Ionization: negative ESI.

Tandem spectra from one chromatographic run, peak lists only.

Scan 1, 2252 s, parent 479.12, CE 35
271.99 = 1 / 273.10 = 1 / 387.97 = 2 / 432.93 = 100

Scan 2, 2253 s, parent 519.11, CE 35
271.04 = 16 / 474.98 = 100

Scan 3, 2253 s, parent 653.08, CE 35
271.05 = 41 / 433.00 = 100 / 599.37 = 1

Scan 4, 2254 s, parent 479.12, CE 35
388.05 = 2 / 433.02 = 100

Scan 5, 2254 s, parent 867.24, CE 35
271.03 = 58 / 431.05 = 13 / 432.08 = 9 / 433.01 = 100 / 506.91 = 3 / 525.00 = 4 / 629.84 = 4 / 668.06 = 17
669.04 = 2 / 703.18 = 2 / 710.04 = 13 / 711.18 = 5 / 818.85 = 3 / 819.91 = 5 / 821.22 = 4 / 822.08 = 2
822.97 = 2 / 851.63 = 3

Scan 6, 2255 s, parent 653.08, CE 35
271.03 = 42 / 433.01 = 100 / 599.44 = 1

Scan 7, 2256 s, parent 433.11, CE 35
271.02 = 100 / 272.00 = 7 / 295.04 = 6

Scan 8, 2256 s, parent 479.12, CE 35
432.99 = 100

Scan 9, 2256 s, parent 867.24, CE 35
270.93 = 45 / 431.07 = 13 / 432.93 = 100 / 465.04 = 1 / 468.07 = 3 / 506.76 = 2 / 525.05 = 6 / 625.69 = 1
667.50 = 1 / 668.16 = 12 / 669.14 = 5 / 702.57 = 1 / 703.35 = 2 / 710.02 = 10 / 710.95 = 5 / 712.16 = 1
819.94 = 9 / 821.14 = 8

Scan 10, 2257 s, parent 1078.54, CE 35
1032.28 = 100

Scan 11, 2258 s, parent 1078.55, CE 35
1032.20 = 100

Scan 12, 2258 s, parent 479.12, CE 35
387.97 = 1 / 432.96 = 100

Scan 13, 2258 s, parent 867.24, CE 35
271.01 = 28 / 431.05 = 28 / 433.09 = 89 / 465.07 = 19 / 467.99 = 14 / 507.08 = 22 / 524.83 = 20 / 608.28 = 9
629.85 = 12 / 657.80 = 13 / 659.07 = 10 / 668.12 = 100 / 669.14 = 38 / 703.46 = 14 / 710.00 = 80 / 711.16 = 17
819.69 = 57 / 820.97 = 31

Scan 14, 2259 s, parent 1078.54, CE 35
1032.23 = 100

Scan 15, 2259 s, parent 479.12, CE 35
388.01 = 1 / 433.01 = 100

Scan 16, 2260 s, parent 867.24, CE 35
433.24 = 8 / 465.15 = 7 / 468.16 = 12 / 506.94 = 14 / 524.77 = 37 / 525.46 = 8 / 577.09 = 7 / 608.16 = 10
630.42 = 9 / 668.17 = 100 / 669.03 = 41 / 703.17 = 20 / 710.04 = 92 / 711.23 = 17 / 712.20 = 6 / 727.63 = 6
819.87 = 29 / 820.93 = 10

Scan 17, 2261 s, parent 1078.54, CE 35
1032.31 = 100

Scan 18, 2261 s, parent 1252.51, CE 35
870.39 = 12 / 871.35 = 4 / 900.29 = 10 / 901.42 = 3 / 1032.24 = 100 / 1033.33 = 42

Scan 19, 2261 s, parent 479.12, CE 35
272.28 = 10 / 274.01 = 20 / 291.08 = 100 / 293.12 = 11 / 304.07 = 11 / 306.40 = 10 / 313.49 = 7 / 315.19 = 19
336.87 = 11 / 353.89 = 11 / 386.14 = 19 / 388.03 = 88 / 409.83 = 15 / 411.00 = 21 / 420.83 = 11 / 431.98 = 93
433.06 = 52 / 459.27 = 8

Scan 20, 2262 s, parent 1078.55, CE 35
1032.21 = 100

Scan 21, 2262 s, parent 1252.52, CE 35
870.27 = 11 / 871.38 = 5 / 900.28 = 10 / 901.21 = 3 / 1032.24 = 100 / 1033.24 = 38

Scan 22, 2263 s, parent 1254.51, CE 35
672.02 = 1 / 870.32 = 11 / 871.37 = 4 / 900.31 = 8 / 901.31 = 4 / 1032.21 = 100 / 1033.28 = 51 / 1034.31 = 13
1035.37 = 2

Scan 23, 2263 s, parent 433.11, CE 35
271.02 = 100 / 272.07 = 8 / 295.03 = 6

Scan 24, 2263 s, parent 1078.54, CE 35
1032.25 = 100

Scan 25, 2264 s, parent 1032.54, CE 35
576.30 = 12 / 577.45 = 6 / 672.11 = 18 / 673.23 = 7 / 684.25 = 3 / 685.31 = 2 / 738.27 = 20 / 739.33 = 12
870.32 = 100 / 871.31 = 69 / 900.30 = 75 / 901.36 = 49

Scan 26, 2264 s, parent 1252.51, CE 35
870.31 = 11 / 871.43 = 4 / 900.27 = 8 / 901.31 = 3 / 1032.24 = 100 / 1033.28 = 36

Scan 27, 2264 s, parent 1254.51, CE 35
672.13 = 1 / 870.32 = 8 / 871.34 = 4 / 900.32 = 7 / 901.29 = 3 / 1032.30 = 100 / 1033.27 = 44 / 1034.34 = 10
1035.34 = 1

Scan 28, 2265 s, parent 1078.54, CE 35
1032.21 = 100

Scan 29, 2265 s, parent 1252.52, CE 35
672.08 = 1 / 870.30 = 12 / 871.43 = 5 / 900.37 = 9 / 901.32 = 3 / 1032.26 = 100 / 1033.37 = 39

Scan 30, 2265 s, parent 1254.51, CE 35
672.02 = 1 / 870.38 = 11 / 871.37 = 5 / 872.40 = 1 / 900.34 = 7 / 901.36 = 3 / 1032.29 = 100 / 1033.26 = 43
1034.24 = 10 / 1035.30 = 2

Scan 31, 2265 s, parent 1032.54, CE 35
576.30 = 10 / 577.39 = 6 / 672.18 = 17 / 673.31 = 10 / 684.40 = 2 / 685.46 = 3 / 738.24 = 19 / 739.33 = 15
870.35 = 100 / 871.30 = 82 / 900.30 = 73 / 901.28 = 58

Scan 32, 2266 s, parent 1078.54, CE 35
1032.22 = 100

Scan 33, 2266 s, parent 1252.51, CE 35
672.11 = 1 / 870.32 = 12 / 871.33 = 4 / 900.31 = 9 / 901.40 = 4 / 1032.22 = 100 / 1033.26 = 40

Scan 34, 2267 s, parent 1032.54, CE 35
576.28 = 11 / 577.33 = 6 / 672.18 = 17 / 673.24 = 7 / 684.38 = 3 / 685.42 = 2 / 738.27 = 23 / 739.37 = 11
870.26 = 100 / 871.38 = 75 / 900.30 = 72 / 901.35 = 45

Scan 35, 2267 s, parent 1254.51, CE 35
870.34 = 10 / 871.32 = 5 / 872.49 = 1 / 900.32 = 7 / 901.31 = 3 / 1032.31 = 100 / 1033.28 = 48 / 1034.34 = 11
1035.44 = 2

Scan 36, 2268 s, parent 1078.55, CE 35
1032.30 = 100

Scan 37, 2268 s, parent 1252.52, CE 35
672.11 = 1 / 870.30 = 12 / 871.32 = 5 / 900.34 = 8 / 901.42 = 4 / 1032.23 = 100 / 1033.30 = 35

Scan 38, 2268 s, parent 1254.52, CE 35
672.17 = 2 / 870.29 = 11 / 871.32 = 4 / 900.33 = 8 / 901.30 = 3 / 1032.33 = 100 / 1033.26 = 44 / 1034.29 = 10
1035.30 = 1

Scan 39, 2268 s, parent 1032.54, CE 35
576.37 = 11 / 577.40 = 7 / 672.15 = 16 / 673.18 = 13 / 684.24 = 3 / 685.32 = 2 / 738.26 = 19 / 739.37 = 16
870.37 = 100 / 871.34 = 76 / 900.27 = 76 / 901.33 = 54

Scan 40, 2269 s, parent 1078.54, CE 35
1032.22 = 100

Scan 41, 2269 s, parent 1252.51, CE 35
672.19 = 1 / 870.34 = 11 / 871.37 = 4 / 900.22 = 9 / 901.35 = 4 / 1032.25 = 100 / 1033.27 = 36

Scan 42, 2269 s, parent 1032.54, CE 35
576.37 = 14 / 577.43 = 4 / 672.18 = 16 / 673.19 = 8 / 684.39 = 5 / 685.30 = 2 / 738.30 = 20 / 739.26 = 10
870.37 = 100 / 871.35 = 63 / 900.27 = 76 / 901.29 = 41

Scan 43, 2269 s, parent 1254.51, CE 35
870.36 = 9 / 871.42 = 4 / 872.37 = 1 / 900.27 = 7 / 901.29 = 3 / 1032.29 = 100 / 1033.28 = 45 / 1034.34 = 10
1035.31 = 1

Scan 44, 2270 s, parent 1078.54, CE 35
1032.24 = 100

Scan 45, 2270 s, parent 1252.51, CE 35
672.16 = 1 / 870.36 = 11 / 871.44 = 5 / 900.26 = 7 / 901.32 = 3 / 1032.25 = 100 / 1033.26 = 41

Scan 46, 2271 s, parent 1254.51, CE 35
672.20 = 1 / 870.35 = 8 / 871.35 = 4 / 900.27 = 7 / 901.29 = 3 / 902.41 = 1 / 1032.30 = 100 / 1033.28 = 44
1034.25 = 11 / 1035.32 = 2

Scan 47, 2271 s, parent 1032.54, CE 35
576.30 = 11 / 577.40 = 6 / 672.21 = 16 / 673.25 = 7 / 684.41 = 3 / 685.32 = 2 / 738.27 = 19 / 739.28 = 10
870.32 = 100 / 871.40 = 70 / 900.30 = 68 / 901.32 = 46 / 901.94 = 1

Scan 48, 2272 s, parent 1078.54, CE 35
1032.28 = 100

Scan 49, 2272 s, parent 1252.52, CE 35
672.19 = 1 / 870.33 = 12 / 871.31 = 4 / 900.33 = 9 / 901.45 = 4 / 1032.31 = 100 / 1033.32 = 34

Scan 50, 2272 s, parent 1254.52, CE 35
672.14 = 1 / 870.31 = 8 / 871.34 = 4 / 872.25 = 1 / 900.27 = 7 / 901.37 = 4 / 1032.28 = 100 / 1033.28 = 42
1034.27 = 10 / 1035.38 = 3

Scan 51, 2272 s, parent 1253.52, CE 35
672.16 = 1 / 870.37 = 11 / 871.38 = 3 / 872.40 = 1 / 900.30 = 8 / 901.38 = 3 / 1032.28 = 100 / 1033.31 = 36
1034.31 = 10

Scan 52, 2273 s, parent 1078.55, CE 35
1032.28 = 100

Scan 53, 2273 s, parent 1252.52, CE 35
672.09 = 1 / 870.41 = 12 / 871.46 = 4 / 900.28 = 8 / 901.37 = 2 / 1032.26 = 100 / 1033.29 = 42

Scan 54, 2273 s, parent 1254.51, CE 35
870.31 = 10 / 871.37 = 5 / 900.31 = 6 / 901.34 = 3 / 1032.29 = 100 / 1033.29 = 43 / 1034.27 = 8 / 1035.34 = 2

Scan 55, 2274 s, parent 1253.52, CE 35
870.38 = 11 / 871.45 = 3 / 872.43 = 1 / 900.27 = 8 / 901.26 = 2 / 1032.28 = 100 / 1033.26 = 35 / 1034.32 = 10

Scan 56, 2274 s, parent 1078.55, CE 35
1032.30 = 100

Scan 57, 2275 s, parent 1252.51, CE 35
672.21 = 1 / 870.33 = 12 / 871.39 = 4 / 900.32 = 9 / 901.43 = 4 / 1032.23 = 100 / 1033.25 = 37

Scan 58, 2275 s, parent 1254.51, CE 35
672.10 = 1 / 870.37 = 10 / 871.40 = 4 / 900.34 = 7 / 901.35 = 4 / 1032.26 = 100 / 1033.28 = 44 / 1034.30 = 9
1035.32 = 2

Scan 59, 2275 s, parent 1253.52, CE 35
672.18 = 1 / 870.32 = 11 / 871.36 = 4 / 900.25 = 7 / 901.25 = 3 / 902.37 = 1 / 1032.29 = 100 / 1033.28 = 34
1034.36 = 7

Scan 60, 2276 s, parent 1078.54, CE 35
1032.23 = 100

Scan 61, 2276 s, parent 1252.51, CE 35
672.14 = 2 / 870.29 = 10 / 871.45 = 5 / 900.30 = 7 / 901.35 = 3 / 1032.30 = 100 / 1033.35 = 40

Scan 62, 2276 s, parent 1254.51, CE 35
672.19 = 2 / 870.34 = 10 / 871.30 = 5 / 900.28 = 6 / 901.38 = 3 / 1032.29 = 100 / 1033.26 = 43 / 1034.29 = 10
1035.38 = 2

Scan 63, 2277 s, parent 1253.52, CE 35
672.05 = 2 / 870.27 = 11 / 871.37 = 4 / 900.32 = 8 / 901.34 = 2 / 1032.28 = 100 / 1033.28 = 31 / 1034.30 = 9

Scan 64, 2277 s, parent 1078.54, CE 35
1032.24 = 100

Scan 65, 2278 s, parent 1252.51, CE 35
870.25 = 11 / 871.36 = 5 / 900.26 = 8 / 901.42 = 3 / 1032.30 = 100 / 1033.31 = 38

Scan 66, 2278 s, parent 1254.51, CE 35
671.99 = 1 / 870.27 = 10 / 871.29 = 4 / 900.36 = 8 / 901.37 = 4 / 1032.26 = 100 / 1033.29 = 47 / 1034.31 = 10
1035.32 = 2

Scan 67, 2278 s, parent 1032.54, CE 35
576.26 = 13 / 577.32 = 9 / 672.18 = 19 / 673.20 = 10 / 684.44 = 3 / 685.47 = 3 / 738.24 = 21 / 739.33 = 18
870.32 = 100 / 871.32 = 96 / 900.26 = 78 / 901.36 = 77

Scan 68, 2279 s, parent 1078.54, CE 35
1032.20 = 100

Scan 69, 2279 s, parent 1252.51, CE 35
672.11 = 1 / 870.38 = 12 / 871.46 = 4 / 900.31 = 9 / 901.26 = 3 / 1032.29 = 100 / 1033.35 = 36 / 1203.96 = 2
1205.18 = 1

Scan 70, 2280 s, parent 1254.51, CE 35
672.09 = 1 / 870.31 = 9 / 871.35 = 4 / 900.26 = 7 / 901.30 = 3 / 1032.31 = 100 / 1033.30 = 45 / 1034.30 = 10
1035.30 = 1

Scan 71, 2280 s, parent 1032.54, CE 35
576.28 = 14 / 577.37 = 8 / 672.17 = 20 / 673.11 = 8 / 684.30 = 3 / 685.33 = 3 / 738.26 = 18 / 739.36 = 17
870.28 = 100 / 871.31 = 82 / 900.31 = 71 / 901.32 = 62

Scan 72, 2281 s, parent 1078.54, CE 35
1030.37 = 1 / 1032.23 = 100

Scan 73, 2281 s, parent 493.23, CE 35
447.10 = 100 / 448.11 = 16

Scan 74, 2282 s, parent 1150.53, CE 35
1044.37 = 5 / 1101.42 = 3 / 1102.21 = 36 / 1103.37 = 18 / 1104.27 = 100
